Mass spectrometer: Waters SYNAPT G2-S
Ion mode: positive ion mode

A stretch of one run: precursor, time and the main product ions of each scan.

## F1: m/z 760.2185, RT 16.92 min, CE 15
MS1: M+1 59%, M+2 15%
281.051 100; 760.222 99; 282.052 66; 283.046 45; 341.016 44; 342.022 40; 147.066 30; 357.068 28; 207.032 23; 343.013 23

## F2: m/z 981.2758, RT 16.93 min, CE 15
281.051 100; 355.068 87; 341.017 81; 981.279 77; 221.084 72; 429.088 60; 207.033 33; 356.068 31; 147.065 26; 282.051 26

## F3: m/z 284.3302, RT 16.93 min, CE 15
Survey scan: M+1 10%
284.332 100; 196.125 17; 139.122 10; 226.219 10; 250.960 10; 180.941 10; 178.963 8; 225.261 7; 135.095 6; 241.067 6

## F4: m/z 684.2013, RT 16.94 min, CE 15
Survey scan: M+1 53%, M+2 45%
341.016 100; 429.088 76; 355.068 63; 342.017 54; 207.032 44; 73.048 41; 684.200 40; 221.084 38; 267.000 32; 430.085 27

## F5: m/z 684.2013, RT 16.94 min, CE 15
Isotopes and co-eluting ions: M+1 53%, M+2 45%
341.017 100; 429.087 59; 355.069 52; 207.031 37; 266.999 35; 221.084 33; 281.050 29; 342.017 25; 431.085 24; 430.088 23

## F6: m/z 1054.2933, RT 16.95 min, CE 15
355.070 100; 281.051 72; 221.084 56; 1054.292 44; 341.016 36; 356.071 31; 282.047 22; 429.084 20; 357.067 20; 267.000 19

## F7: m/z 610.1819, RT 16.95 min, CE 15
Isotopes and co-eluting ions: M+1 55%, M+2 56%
355.070 100; 266.999 61; 356.068 53; 281.051 40; 221.084 29; 400.982 23; 267.998 21; 357.064 20; 268.999 17; 282.050 15

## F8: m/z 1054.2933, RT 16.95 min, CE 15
355.069 100; 281.051 81; 1054.289 39; 341.017 35; 429.087 34; 221.083 34; 266.998 23; 207.033 21; 282.049 16; 356.072 16

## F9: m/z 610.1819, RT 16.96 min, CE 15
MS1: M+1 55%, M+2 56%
355.069 100; 266.998 63; 281.049 43; 356.075 39; 221.082 34; 357.068 31; 147.066 22; 400.982 20; 267.996 19; 610.186 16

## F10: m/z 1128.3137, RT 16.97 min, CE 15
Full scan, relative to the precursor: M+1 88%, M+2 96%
355.070 100; 429.086 67; 281.050 64; 341.017 59; 1128.313 55; 221.084 38; 430.088 19; 356.069 18; 207.032 18; 503.103 17

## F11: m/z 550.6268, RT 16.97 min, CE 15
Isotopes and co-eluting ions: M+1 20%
550.627 100; 298.343 6; 299.348 4; 299.342 4; 333.340 4; 254.245 3; 426.465 3; 454.318 3; 539.195 2; 424.476 2

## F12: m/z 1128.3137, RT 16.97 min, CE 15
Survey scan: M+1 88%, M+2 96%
355.068 100; 429.088 83; 281.049 76; 221.084 69; 341.016 39; 1128.326 27; 356.070 21; 1128.303 21; 295.105 20; 430.083 19

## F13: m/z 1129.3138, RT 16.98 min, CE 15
355.069 100; 281.050 81; 221.085 77; 1129.315 76; 429.086 53; 341.017 40; 147.065 27; 431.089 25; 430.089 21; 207.030 16

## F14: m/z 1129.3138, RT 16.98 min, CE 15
281.051 100; 355.070 77; 429.088 76; 221.085 64; 341.014 48; 1129.298 38; 356.072 35; 1129.323 33; 207.033 33; 430.086 28

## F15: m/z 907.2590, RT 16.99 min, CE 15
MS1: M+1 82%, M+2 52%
355.068 100; 429.090 79; 341.016 68; 281.052 66; 907.258 66; 221.084 61; 356.071 48; 342.018 38; 207.032 34; 430.085 31

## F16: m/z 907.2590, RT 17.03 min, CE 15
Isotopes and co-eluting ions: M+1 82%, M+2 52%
355.070 100; 429.087 87; 341.016 71; 281.051 68; 221.083 58; 907.260 57; 430.089 46; 356.068 42; 207.032 29; 147.067 29

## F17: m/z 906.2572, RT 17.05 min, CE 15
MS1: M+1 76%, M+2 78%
429.086 100; 341.016 98; 355.068 98; 221.084 74; 281.050 70; 906.256 57; 266.998 41; 342.018 36; 357.064 29; 356.067 29

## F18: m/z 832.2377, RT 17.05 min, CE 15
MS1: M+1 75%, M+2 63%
355.070 100; 281.051 56; 221.083 39; 356.070 36; 341.018 28; 266.998 24; 207.033 19; 832.243 16; 429.088 15; 357.069 14

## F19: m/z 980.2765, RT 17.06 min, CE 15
281.050 100; 355.069 66; 341.017 56; 221.084 50; 429.088 49; 503.106 31; 980.282 27; 207.032 24; 283.049 18; 342.017 17

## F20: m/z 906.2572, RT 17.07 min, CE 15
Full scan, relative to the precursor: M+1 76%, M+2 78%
355.069 100; 221.084 91; 341.016 89; 429.088 88; 281.051 76; 356.071 53; 906.250 49; 430.087 46; 415.035 38; 357.069 35

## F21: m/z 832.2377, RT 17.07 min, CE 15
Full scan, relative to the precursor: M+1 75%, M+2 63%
355.070 100; 281.050 64; 221.084 31; 266.998 30; 356.068 27; 832.239 26; 282.050 23; 341.016 22; 357.064 15; 222.088 12

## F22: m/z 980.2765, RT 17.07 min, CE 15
281.050 100; 341.018 58; 221.084 55; 355.069 46; 980.273 41; 429.089 39; 503.103 34; 207.032 34; 415.033 21; 282.051 20

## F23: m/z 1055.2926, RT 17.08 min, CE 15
355.069 100; 281.050 83; 221.085 56; 1055.294 55; 429.088 37; 341.018 30; 356.071 25; 207.032 24; 282.053 22; 357.068 20

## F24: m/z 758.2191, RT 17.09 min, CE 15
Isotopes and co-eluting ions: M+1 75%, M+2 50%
281.050 100; 341.018 45; 282.050 37; 758.220 28; 326.966 23; 207.033 23; 355.070 23; 147.067 21; 415.036 18; 221.082 15

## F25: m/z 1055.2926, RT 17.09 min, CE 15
281.050 100; 355.069 85; 221.084 60; 356.071 59; 1055.291 46; 282.050 42; 341.017 40; 429.084 31; 357.069 29; 207.033 29

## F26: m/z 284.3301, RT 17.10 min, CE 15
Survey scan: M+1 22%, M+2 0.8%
284.331 100; 210.056 10; 101.995 9; 219.257 7; 195.092 7; 204.938 6; 147.173 6; 185.044 5; 168.064 5; 221.930 5

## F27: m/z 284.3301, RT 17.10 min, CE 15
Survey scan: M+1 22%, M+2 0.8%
284.331 100; 86.996 37; 269.143 7; 96.889 6; 160.077 6; 251.975 5; 255.081 4; 212.075 4; 148.077 4; 180.101 4

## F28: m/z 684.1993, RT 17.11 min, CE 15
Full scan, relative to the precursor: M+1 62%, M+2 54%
341.016 100; 429.086 65; 355.070 46; 207.032 34; 221.083 28; 267.000 24; 342.016 24; 281.051 19; 147.065 18; 343.018 16

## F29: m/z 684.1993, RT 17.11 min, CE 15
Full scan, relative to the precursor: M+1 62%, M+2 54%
341.017 100; 221.084 49; 429.088 48; 343.015 44; 342.016 31; 207.032 26; 281.052 24; 266.999 23; 355.070 22; 430.093 22

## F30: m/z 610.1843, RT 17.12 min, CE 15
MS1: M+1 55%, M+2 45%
355.068 100; 281.050 66; 266.998 65; 221.083 55; 357.070 41; 356.070 35; 400.984 18; 282.051 15; 267.994 14; 73.046 13

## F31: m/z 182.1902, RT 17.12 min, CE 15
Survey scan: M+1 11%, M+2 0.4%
170.791 100; 182.189 79; 165.073 44; 163.038 42; 73.936 40; 106.067 37

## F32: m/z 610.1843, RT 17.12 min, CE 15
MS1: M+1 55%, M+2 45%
355.067 100; 266.998 48; 356.066 33; 221.084 26; 281.049 24; 281.055 22; 400.986 19; 356.071 17; 282.050 15; 610.182 14

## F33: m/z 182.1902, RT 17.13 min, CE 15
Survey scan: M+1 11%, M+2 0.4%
182.190 100; 154.087 67; 106.063 44; 128.049 44; 93.057 41; 121.099 33

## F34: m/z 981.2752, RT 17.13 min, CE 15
281.050 100; 355.068 64; 221.085 60; 341.016 57; 981.275 47; 429.087 44; 282.052 38; 147.066 26; 415.034 24; 222.084 23

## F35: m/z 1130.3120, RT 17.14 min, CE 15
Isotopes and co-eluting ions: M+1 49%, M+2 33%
1130.316 100; 221.085 75; 355.067 72; 281.050 54; 207.031 47; 341.015 46; 429.086 38; 282.049 30; 357.071 25; 356.062 23

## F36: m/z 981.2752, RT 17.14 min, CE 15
281.050 100; 355.069 95; 429.089 87; 341.016 84; 207.033 69; 221.084 58; 981.272 54; 282.051 37; 415.038 34; 431.087 33

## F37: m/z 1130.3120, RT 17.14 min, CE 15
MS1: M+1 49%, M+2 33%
1130.315 100; 221.084 88; 430.085 87; 281.050 70; 355.068 69; 356.070 54; 282.050 53; 429.086 46; 341.016 33; 431.086 32

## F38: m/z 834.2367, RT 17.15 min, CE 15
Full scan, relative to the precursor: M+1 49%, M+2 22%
355.068 100; 281.050 71; 834.240 65; 356.069 65; 221.084 45; 355.074 41; 147.065 37; 266.998 36; 357.066 36; 282.049 34

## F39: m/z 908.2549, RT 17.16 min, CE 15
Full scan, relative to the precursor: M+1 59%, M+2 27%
355.069 100; 356.072 75; 429.087 62; 281.052 53; 430.089 47; 221.086 47; 341.015 46; 266.998 41; 357.067 37; 342.013 30

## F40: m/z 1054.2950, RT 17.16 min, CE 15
355.067 100; 281.051 83; 221.084 70; 1054.297 68; 282.053 33; 356.068 31; 341.013 30; 355.074 30; 341.020 28; 429.088 25

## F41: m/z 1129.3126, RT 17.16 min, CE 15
355.070 100; 429.086 84; 1129.311 65; 221.084 60; 341.018 57; 281.050 56; 356.068 49; 357.067 42; 430.089 28; 431.087 17

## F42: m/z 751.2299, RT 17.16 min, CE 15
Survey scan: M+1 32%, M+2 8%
751.220 100; 615.568 86; 135.003 77; 735.746 77; 453.902 62; 744.811 48; 233.062 43; 211.147 39; 737.167 36; 554.209 34

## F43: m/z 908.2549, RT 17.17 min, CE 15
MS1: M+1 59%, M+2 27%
281.050 100; 341.017 87; 908.265 84; 355.070 73; 221.085 71; 342.016 68; 429.086 62; 356.071 52; 222.087 52; 431.083 51

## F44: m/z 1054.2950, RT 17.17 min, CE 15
355.070 100; 281.050 98; 221.084 68; 341.017 53; 1054.295 51; 356.070 33; 147.065 22; 357.066 21; 207.033 21; 342.014 18

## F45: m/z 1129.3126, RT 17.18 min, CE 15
355.070 100; 1129.315 84; 221.086 75; 281.051 74; 429.086 55; 341.016 48; 430.089 47; 207.032 35; 356.069 32; 357.067 31

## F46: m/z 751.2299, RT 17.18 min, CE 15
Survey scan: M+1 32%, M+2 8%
751.223 100; 672.797 92; 684.297 62; 107.051 56; 403.033 56; 196.053 48; 701.684 46; 453.218 35; 424.423 33; 653.282 33

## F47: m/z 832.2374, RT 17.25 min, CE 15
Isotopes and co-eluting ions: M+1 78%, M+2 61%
355.069 100; 281.050 47; 221.085 43; 341.017 29; 266.999 29; 356.070 25; 832.238 23; 282.050 15; 147.066 12; 357.063 11

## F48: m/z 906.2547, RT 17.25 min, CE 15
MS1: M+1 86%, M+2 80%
429.090 100; 355.070 96; 341.016 85; 221.087 65; 906.258 51; 281.052 48; 430.091 46; 207.033 39; 356.067 32; 266.999 26

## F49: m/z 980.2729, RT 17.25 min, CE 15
281.050 100; 355.069 69; 221.084 60; 341.017 53; 429.086 47; 430.088 30; 980.270 27; 356.068 25; 282.048 23; 342.017 17

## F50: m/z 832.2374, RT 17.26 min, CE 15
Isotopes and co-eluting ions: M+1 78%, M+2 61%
355.068 100; 281.051 77; 832.238 43; 356.071 32; 221.085 30; 341.019 27; 357.066 20; 207.032 18; 282.054 17; 266.998 17

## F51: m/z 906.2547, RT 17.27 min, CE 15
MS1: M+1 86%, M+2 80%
355.069 100; 281.050 82; 429.089 82; 341.017 76; 906.252 49; 221.085 45; 356.071 37; 430.088 34; 342.018 30; 207.032 27

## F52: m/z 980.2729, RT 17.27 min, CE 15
281.050 100; 429.087 71; 221.084 65; 355.070 61; 341.017 51; 207.033 49; 980.281 44; 282.052 36; 342.017 33; 147.066 21

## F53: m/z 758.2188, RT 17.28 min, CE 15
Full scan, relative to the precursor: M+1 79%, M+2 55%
281.051 100; 341.018 37; 758.218 32; 147.066 26; 221.084 26; 282.051 21; 266.998 14; 415.034 14; 503.106 14; 355.070 14

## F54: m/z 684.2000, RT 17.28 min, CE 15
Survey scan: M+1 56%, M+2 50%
341.018 100; 429.086 54; 221.083 38; 342.018 36; 207.031 32; 684.201 31; 355.068 30; 267.000 23; 343.014 17; 147.066 16

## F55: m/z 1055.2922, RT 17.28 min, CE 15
355.070 100; 281.051 57; 341.017 54; 429.094 36; 221.082 31; 221.087 29; 356.066 28; 147.065 27; 207.034 24; 357.067 23

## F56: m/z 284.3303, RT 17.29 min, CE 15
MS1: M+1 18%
284.331 100; 226.794 19; 222.936 10; 198.919 6; 219.045 6; 136.974 6; 279.741 5; 158.023 5; 269.100 5; 178.969 3

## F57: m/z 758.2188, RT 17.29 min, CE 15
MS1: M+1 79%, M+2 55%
281.050 100; 341.015 40; 221.084 29; 758.223 25; 147.065 23; 282.051 22; 207.031 21; 342.018 19; 341.024 18; 415.035 16

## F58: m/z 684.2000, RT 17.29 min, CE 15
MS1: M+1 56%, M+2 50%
341.017 100; 429.087 51; 207.032 38; 684.200 35; 266.999 35; 221.083 33; 342.016 29; 355.071 28; 281.049 26; 430.087 25

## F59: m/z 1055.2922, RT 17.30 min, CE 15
355.070 100; 281.051 86; 221.085 74; 356.069 44; 429.088 41; 1055.298 33; 341.016 33; 282.053 26; 430.087 25; 266.997 23

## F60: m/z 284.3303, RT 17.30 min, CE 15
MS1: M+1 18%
284.331 100; 202.084 9; 122.083 9; 178.965 8; 244.111 7; 250.965 6; 108.083 6; 104.053 6; 268.134 5; 246.174 5

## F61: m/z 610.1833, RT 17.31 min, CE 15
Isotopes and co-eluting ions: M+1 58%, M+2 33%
267.000 100; 355.071 94; 281.051 90; 356.071 61; 355.063 59; 357.069 55; 221.084 54; 400.987 44; 222.086 38; 73.047 31

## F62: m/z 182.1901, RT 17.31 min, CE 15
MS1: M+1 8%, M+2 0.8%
166.035 100; 182.187 91; 91.987 74; 148.022 71; 168.052 56; 83.086 53; 128.064 53; 135.022 52

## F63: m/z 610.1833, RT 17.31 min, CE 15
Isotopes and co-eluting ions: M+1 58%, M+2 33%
355.069 100; 266.999 81; 281.049 55; 221.083 33; 357.063 28; 147.065 23; 610.182 22; 356.070 20; 282.053 20; 400.985 19

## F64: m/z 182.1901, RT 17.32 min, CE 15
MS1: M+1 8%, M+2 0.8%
100.110 100; 182.189 38; 52.344 33; 136.275 33

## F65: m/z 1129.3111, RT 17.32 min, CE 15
355.069 100; 221.085 70; 281.051 61; 429.088 47; 341.020 42; 430.087 27; 1129.327 25; 1129.301 23; 267.000 21; 207.032 20

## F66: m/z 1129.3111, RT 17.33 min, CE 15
355.069 100; 429.089 60; 281.050 52; 221.085 45; 1129.302 37; 430.088 31; 341.020 30; 356.074 26; 431.088 25; 1129.321 24

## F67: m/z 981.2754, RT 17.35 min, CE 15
281.051 100; 341.018 61; 429.087 49; 355.068 45; 282.050 44; 221.081 43; 147.066 39; 221.087 39; 981.262 35; 981.286 28

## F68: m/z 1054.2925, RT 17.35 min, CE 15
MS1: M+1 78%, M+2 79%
355.069 100; 281.050 79; 221.084 52; 341.018 40; 429.086 32; 222.084 25; 207.032 23; 356.068 18; 1054.289 18; 415.035 15

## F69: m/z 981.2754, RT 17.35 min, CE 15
281.050 100; 355.069 69; 341.017 51; 221.084 43; 429.087 42; 981.285 41; 415.036 25; 207.033 21; 222.087 20; 503.103 19

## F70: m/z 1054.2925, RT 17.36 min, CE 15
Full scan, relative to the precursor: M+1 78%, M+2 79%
281.051 100; 355.069 98; 341.019 74; 429.086 61; 356.070 59; 221.084 54; 1054.294 51; 207.032 29; 147.063 23; 282.050 23

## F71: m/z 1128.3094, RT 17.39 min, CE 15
355.068 100; 429.089 62; 281.050 60; 1128.309 49; 221.084 39; 356.072 38; 207.031 36; 341.015 27; 266.998 18; 222.087 16

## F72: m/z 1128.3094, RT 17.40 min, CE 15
355.070 100; 221.085 65; 429.088 58; 281.050 49; 1128.317 45; 356.070 26; 341.014 26; 207.031 25; 430.094 24; 342.019 22

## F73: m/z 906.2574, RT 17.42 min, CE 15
341.017 100; 429.087 95; 281.051 85; 355.070 82; 221.085 76; 430.090 53; 906.255 52; 342.016 43; 356.072 40; 207.032 35

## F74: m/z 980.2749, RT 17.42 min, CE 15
281.051 100; 355.070 64; 341.018 61; 429.088 50; 980.277 48; 221.085 41; 207.032 38; 415.035 26; 430.090 23; 266.997 22

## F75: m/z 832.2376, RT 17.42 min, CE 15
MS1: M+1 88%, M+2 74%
281.049 100; 355.067 84; 221.083 63; 832.237 44; 355.073 41; 356.070 41; 266.997 30; 341.017 29; 357.066 28; 282.047 18

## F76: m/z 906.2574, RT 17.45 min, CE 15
355.070 100; 341.017 89; 429.088 85; 281.051 74; 906.254 68; 221.085 58; 430.090 47; 207.031 32; 267.000 31; 356.070 23

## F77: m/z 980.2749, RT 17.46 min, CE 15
281.050 100; 355.069 64; 341.016 49; 429.087 43; 980.279 29; 221.081 26; 207.032 26; 430.088 22; 266.996 18; 503.107 18

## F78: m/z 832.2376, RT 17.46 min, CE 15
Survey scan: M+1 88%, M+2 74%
355.070 100; 281.050 75; 832.233 57; 221.084 53; 266.999 36; 356.071 33; 357.069 28; 341.018 26; 207.032 21; 282.050 21

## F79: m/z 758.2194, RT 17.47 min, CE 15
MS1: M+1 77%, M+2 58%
281.051 100; 341.016 44; 221.085 31; 282.051 30; 147.067 23; 758.219 22; 283.049 22; 342.017 21; 503.108 18; 355.069 16

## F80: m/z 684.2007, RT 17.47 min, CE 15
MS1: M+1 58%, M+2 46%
341.017 100; 429.087 67; 342.017 36; 207.032 34; 266.999 30; 221.084 28; 281.051 28; 684.200 27; 355.069 24; 343.016 24

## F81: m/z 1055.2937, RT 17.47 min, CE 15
355.069 100; 281.050 75; 221.085 49; 341.017 45; 356.069 35; 1055.301 32; 357.065 30; 356.076 18; 266.999 17; 207.033 16

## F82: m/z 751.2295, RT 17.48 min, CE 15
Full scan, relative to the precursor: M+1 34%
751.239 100; 558.708 38; 135.116 37; 102.092 33; 360.363 32; 561.449 29; 693.977 22; 666.692 20; 523.480 19; 468.366 18

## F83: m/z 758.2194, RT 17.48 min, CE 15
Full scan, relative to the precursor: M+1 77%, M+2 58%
281.051 100; 341.017 48; 758.218 36; 221.084 28; 147.066 24; 429.087 18; 355.069 18; 503.104 17; 326.965 17; 282.052 16

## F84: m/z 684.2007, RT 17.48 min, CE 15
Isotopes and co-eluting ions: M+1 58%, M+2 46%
341.017 100; 429.087 56; 355.069 48; 266.998 45; 221.085 43; 342.019 36; 281.051 35; 207.032 33; 684.196 31; 430.088 25

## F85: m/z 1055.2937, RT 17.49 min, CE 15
355.068 100; 281.049 71; 221.083 55; 1055.300 37; 356.070 37; 357.067 36; 341.018 35; 429.090 18; 343.016 16; 73.048 15

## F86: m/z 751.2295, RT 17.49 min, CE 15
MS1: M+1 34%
751.237 100; 328.957 49; 538.103 48; 311.291 46; 737.421 46; 135.083 46; 184.005 45; 153.087 42; 123.117 40; 395.186 40

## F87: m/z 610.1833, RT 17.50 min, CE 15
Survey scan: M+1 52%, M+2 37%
355.068 100; 266.999 44; 356.070 33; 221.083 32; 281.049 28; 147.066 22; 73.047 20; 266.995 20; 222.087 11; 281.055 11

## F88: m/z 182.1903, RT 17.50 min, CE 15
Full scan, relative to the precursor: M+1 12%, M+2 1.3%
182.190 100; 124.069 75; 106.066 65; 152.066 58; 110.905 23; 154.150 22

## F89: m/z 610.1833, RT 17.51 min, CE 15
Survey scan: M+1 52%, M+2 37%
355.069 100; 266.998 75; 281.051 57; 356.070 30; 221.087 27; 221.082 26; 147.065 22; 400.982 18; 268.996 16; 610.185 13

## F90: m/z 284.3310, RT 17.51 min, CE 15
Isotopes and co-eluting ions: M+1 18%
284.332 100; 166.086 6; 252.944 5; 224.930 4; 244.121 4; 242.927 3; 240.130 3; 269.956 3; 222.934 3; 113.004 3

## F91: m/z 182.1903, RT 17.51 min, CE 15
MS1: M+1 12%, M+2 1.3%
111.091 100; 68.052 46; 162.033 37

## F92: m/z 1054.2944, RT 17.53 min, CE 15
355.069 100; 281.049 78; 221.083 66; 1054.298 55; 341.018 45; 429.086 34; 207.034 25; 222.084 22; 356.075 21; 415.037 18

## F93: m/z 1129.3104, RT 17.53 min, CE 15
355.069 100; 1129.312 74; 221.086 66; 429.087 53; 281.052 46; 341.017 45; 207.031 28; 222.084 23; 282.049 17; 147.067 17

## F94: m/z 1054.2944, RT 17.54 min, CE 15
355.069 100; 281.051 84; 221.084 47; 341.018 36; 1054.290 32; 356.068 29; 429.090 27; 342.019 23; 222.086 18; 147.066 17

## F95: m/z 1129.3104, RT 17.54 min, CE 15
355.069 100; 281.050 72; 1129.316 65; 221.084 56; 207.032 41; 341.015 40; 429.091 33; 431.084 29; 356.070 27; 342.017 18

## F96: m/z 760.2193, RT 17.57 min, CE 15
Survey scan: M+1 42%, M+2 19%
281.050 100; 341.018 79; 283.049 76; 282.051 76; 760.219 71; 147.066 68; 207.033 46; 342.017 43; 222.085 33; 416.039 29

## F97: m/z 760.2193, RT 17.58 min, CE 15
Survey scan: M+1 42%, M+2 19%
281.051 100; 282.050 66; 760.223 35; 283.047 34; 207.030 30; 221.083 30; 341.016 29; 147.065 27; 343.015 22; 429.088 19

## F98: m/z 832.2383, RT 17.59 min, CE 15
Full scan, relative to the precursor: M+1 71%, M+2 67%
355.070 100; 281.050 63; 221.084 49; 356.068 34; 832.235 29; 147.066 22; 266.999 18; 207.032 18; 341.018 16; 357.065 14

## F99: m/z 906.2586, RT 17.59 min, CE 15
429.089 100; 341.016 97; 355.070 87; 281.052 81; 906.259 65; 221.085 53; 430.087 45; 356.072 44; 207.032 42; 267.000 26

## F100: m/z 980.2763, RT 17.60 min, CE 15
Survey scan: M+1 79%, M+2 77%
281.051 100; 355.068 68; 341.017 53; 980.276 52; 429.089 41; 221.082 28; 282.053 25; 503.105 25; 207.033 24; 266.998 20
